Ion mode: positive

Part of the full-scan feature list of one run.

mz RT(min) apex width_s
135.943 0.08 1.2e1 8
186.958 0.12 2.5e1 9
139.969 0.13 1.2e1 4
143.961 0.14 2.1e1 13
112.958 0.19 1.4e1 3
107.950 0.19 1.1e1 6
156.969 0.20 1.3e1 4
113.965 0.21 5.3e1 35
118.943 0.21 1.3e1 6
159.966 0.25 1.1e1 5
145.932 0.32 3.1e1 4
186.955 0.33 3.0e1 5
107.951 0.36 1.3e1 19
143.965 0.36 1.8e1 5
128.955 0.42 3.3e1 5
145.934 0.45 3.2e1 5
159.970 0.46 1.0e1 5
128.951 0.46 3.9e1 10
186.961 0.51 2.0e1 4
186.957 0.52 2.3e1 16
117.936 0.53 2.3e1 14
128.955 0.55 3.6e1 4
128.951 0.59 3.8e1 8
114.966 0.64 1.3e1 4
146.166 0.68 4.9e1 4
203.926 0.68 1.9e1 3
411.924 0.70 5.3e1 3
100.027 0.70 5.3e1 4
301.900 0.70 4.1e1 4
582.890 0.70 2.5e1 3
149.954 0.70 2.3e1 5
484.854 0.70 2.1e1 3
752.847 0.70 2.0e1 3
714.776 0.70 1.8e1 4
338.923 0.70 1.4e1 3
790.767 0.70 1.3e1 3
701.788 0.71 5.2e1 3
613.869 0.71 5.1e1 3
645.845 0.71 4.4e1 4
498.908 0.71 4.2e1 2
